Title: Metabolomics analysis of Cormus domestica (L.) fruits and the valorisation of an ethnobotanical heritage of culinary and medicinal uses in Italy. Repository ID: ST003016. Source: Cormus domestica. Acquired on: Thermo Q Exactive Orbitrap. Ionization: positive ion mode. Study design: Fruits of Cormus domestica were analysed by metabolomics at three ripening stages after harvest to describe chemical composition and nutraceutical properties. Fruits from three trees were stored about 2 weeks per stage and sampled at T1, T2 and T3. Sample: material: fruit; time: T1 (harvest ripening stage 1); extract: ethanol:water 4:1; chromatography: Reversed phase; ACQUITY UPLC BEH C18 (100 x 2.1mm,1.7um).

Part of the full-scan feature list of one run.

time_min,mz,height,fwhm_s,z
10.43,468.3890,1.5e6,2,1
10.43,380.3366,1.5e6,2,-
10.43,512.4151,1.4e6,2,1
10.43,319.2839,1.2e6,2,-
10.43,336.3105,1.1e6,2,-
10.43,556.4413,1.1e6,2,-
10.43,473.3444,3.6e6,3,1
10.43,340.3934,1.6e6,2,1
10.44,679.4172,1.1e6,2,1
10.44,149.0230,1.9e6,16,-
10.44,641.3808,1.8e6,2,1
10.44,307.2251,1.1e6,8,-
10.45,357.2033,3.6e6,3,1
10.45,346.2712,3.3e6,2,1
10.45,361.2344,2.1e6,3,1
10.45,324.2892,1.2e6,2,-
10.45,267.2291,1.1e6,4,-
10.45,553.2554,1.1e6,2,1
10.45,335.2211,1.0e6,3,-
10.46,305.2448,1.4e6,6,-
10.46,315.2525,3.6e6,3,1
10.46,431.3489,1.1e6,4,-
10.47,311.3055,3.2e6,3,-
10.47,348.2380,4.0e6,3,1
10.47,299.2369,1.8e6,2,2
10.47,210.1850,1.4e6,2,-
10.47,142.1224,1.2e6,3,-
10.47,128.1068,1.2e6,2,-
10.48,245.2260,6.0e6,2,1
10.48,388.1821,5.7e6,2,1
10.48,339.3368,3.1e6,2,1
10.48,380.1874,2.4e6,2,1
10.48,198.1850,1.9e6,2,-
10.48,75.5601,1.9e6,3,-
10.48,170.1537,1.9e6,2,-
10.48,432.2031,1.8e6,2,-
10.48,392.1772,1.7e6,2,-
10.48,438.2196,1.6e6,2,-
10.48,196.1693,1.4e6,2,-
10.48,156.1381,1.4e6,3,-
10.48,109.1010,1.2e6,3,-
10.48,224.2007,1.2e6,2,-
10.48,643.4713,1.2e6,2,-
10.48,70.0646,1.0e6,2,-
10.48,500.1907,9.7e5,2,-
10.49,184.1693,1.8e6,3,-
10.49,114.0912,1.1e6,4,-
10.49,141.9583,1.4e6,13,-
10.50,350.3259,1.7e6,4,1
10.50,151.0962,1.4e6,4,-
10.50,409.2664,9.4e5,5,2
10.50,339.2500,9.3e5,2,-
10.50,394.3522,4.1e6,4,-
10.50,351.2500,2.8e6,2,1
10.50,195.1225,1.1e6,4,-
10.50,707.4906,1.1e6,6,1
10.51,277.2135,2.2e6,2,-
10.51,531.3860,6.9e6,5,1
10.51,619.4382,3.0e6,5,1
10.51,663.4645,2.0e6,5,-
10.51,387.2529,1.3e6,5,2
10.52,482.4046,5.0e6,4,1
10.52,438.3784,4.9e6,4,1
10.52,526.4306,4.6e6,5,1
10.52,586.3087,4.3e6,2,1
10.52,570.4568,3.3e6,5,1
10.52,614.4831,2.2e6,5,1
10.52,580.2917,1.5e6,2,1
10.52,658.5090,1.5e6,5,-
10.52,326.2453,1.4e6,8,-
10.52,395.3558,1.1e6,4,-
10.52,575.4120,4.7e6,6,1
10.52,433.3647,3.0e6,3,1
10.52,283.6597,1.5e6,2,-
10.52,284.6764,1.3e6,2,2
10.52,276.6522,1.2e6,2,2
10.52,372.3103,9.8e5,2,-
10.52,654.2962,9.5e5,2,-
10.53,246.6231,2.5e6,3,2
10.53,498.2561,2.0e6,3,1
10.53,262.6363,1.3e6,2,-
10.53,439.2363,9.3e5,2,-
10.54,352.2155,2.7e6,2,1
10.54,461.3596,1.3e6,3,1
10.54,557.5012,1.2e6,2,-
10.54,313.3210,1.2e6,2,-
10.54,569.5010,9.5e5,2,-
10.54,337.2710,8.7e6,3,1
10.54,297.2785,2.5e6,2,1
10.54,306.2190,1.8e6,2,-
10.54,353.2657,1.8e6,2,-
10.55,481.3129,1.3e6,2,-
10.55,162.9915,1.0e6,14,-
10.56,423.3074,9.3e5,2,-
10.56,441.2818,2.6e6,5,1
10.57,337.3072,1.8e6,2,1
10.57,129.9795,1.6e6,244,-
10.57,339.2502,1.3e6,2,-
10.58,353.3409,2.3e6,3,1
10.59,323.2553,2.0e6,2,1
10.59,443.2979,1.9e6,2,1
10.59,522.3549,6.3e6,2,1
10.59,544.3367,4.7e6,2,1
10.59,280.6545,3.0e6,2,2
10.59,393.2396,1.9e6,2,1
10.59,323.1954,1.6e6,2,-
10.59,439.2363,1.4e6,2,-
10.59,317.1786,1.3e6,2,-
10.60,372.3103,2.6e6,2,1
10.60,351.2501,2.2e6,3,-
10.61,185.0418,7.1e6,187,-
10.61,173.0781,1.7e6,42,-
10.61,152.9469,1.7e6,22,-
10.61,244.9008,9.5e5,11,-
10.62,306.2788,3.1e6,4,1
10.63,328.2608,8.5e6,4,1
10.63,311.2554,6.5e6,2,1
10.63,282.2213,1.5e6,3,1
10.63,417.2970,1.5e6,2,1
10.63,725.4802,1.4e6,3,1
10.63,400.3110,1.4e6,3,-
10.63,769.5065,1.0e6,2,1
10.64,191.1792,3.5e6,4,-
10.64,681.4541,2.0e6,2,1
10.64,501.3308,1.8e6,4,1
10.64,467.2973,1.7e6,4,-
10.64,676.4989,9.5e5,2,1
10.64,368.4246,6.0e6,3,1
10.64,505.3494,4.0e6,2,1
10.64,549.3756,3.9e6,2,1
10.64,593.4017,3.7e6,2,1
10.64,461.3232,3.4e6,2,1
10.64,637.4279,2.8e6,2,1
10.64,70.9803,1.4e6,117,-
10.64,632.4727,1.3e6,2,1
10.64,588.4463,1.2e6,3,1
10.64,544.4203,1.0e6,2,1
10.65,340.2155,7.2e6,2,1
10.65,294.2191,3.5e6,2,1
10.65,346.2325,1.8e6,2,-
10.65,396.2081,1.2e6,2,-
10.65,372.2415,1.1e6,2,-
10.65,511.5192,5.9e6,2,1
10.65,405.3334,3.8e6,3,1
10.65,301.3210,3.1e6,2,1
10.66,469.3134,9.4e5,2,-
10.66,449.3597,2.5e6,5,1
10.66,295.2629,1.2e6,2,-
10.66,401.2659,1.0e6,2,-
10.67,479.3490,5.8e6,4,1
10.67,457.3669,3.7e6,3,1
10.67,376.3179,1.4e6,2,-
10.67,141.9583,1.3e6,3,-
10.67,236.0712,1.2e6,13,-
10.67,316.2609,1.0e6,3,-
10.67,162.9915,1.0e6,4,-
10.68,411.3614,1.0e6,4,1
10.68,121.0170,2.2e6,44,-
10.68,481.2471,9.8e5,2,-
10.69,325.2711,5.2e6,5,1
10.69,445.3645,2.8e6,3,1
10.69,184.9731,1.5e6,11,-
10.69,677.4793,1.1e6,5,-
10.70,220.9342,2.9e6,14,-
10.70,313.2731,2.7e6,2,1
10.70,496.4200,2.2e6,5,1
10.70,408.3681,2.1e6,3,-
10.70,540.4463,1.9e6,3,1
10.70,452.3937,1.8e6,3,1
10.70,131.9612,1.6e6,99,-
10.70,415.2360,1.5e6,2,-
10.70,584.4724,1.3e6,3,1
10.70,331.2842,1.3e6,2,-
10.70,364.3420,1.1e6,4,-
10.70,348.2867,1.0e6,2,-
10.70,421.2534,9.3e5,2,-
10.70,457.3493,8.9e6,5,1
10.70,104.1068,2.1e6,2,-
10.70,546.4048,1.2e6,5,-
10.70,628.4984,9.9e5,6,1
10.71,268.2634,6.4e6,2,1
10.71,501.3755,5.9e6,5,1
10.71,290.2450,5.2e6,2,1
10.71,341.1566,1.2e6,9,-
10.72,240.2322,1.3e6,2,-
10.72,458.1849,1.3e6,3,-
10.72,306.8548,1.2e6,2,-
10.72,435.2219,9.5e5,2,-
10.72,370.2242,9.2e5,2,-
10.72,313.3204,5.4e6,3,1
10.72,382.2030,4.1e6,3,-
10.72,70.5685,4.0e6,2,-
10.72,350.2531,4.0e6,3,1
10.72,671.4686,2.3e6,2,1
10.72,631.5250,2.0e6,2,1
10.72,198.1848,1.8e6,2,-
10.72,424.8961,1.4e6,6,-
10.72,212.2005,1.4e6,2,-
10.72,184.1694,1.3e6,2,-
10.72,142.1224,1.3e6,2,-
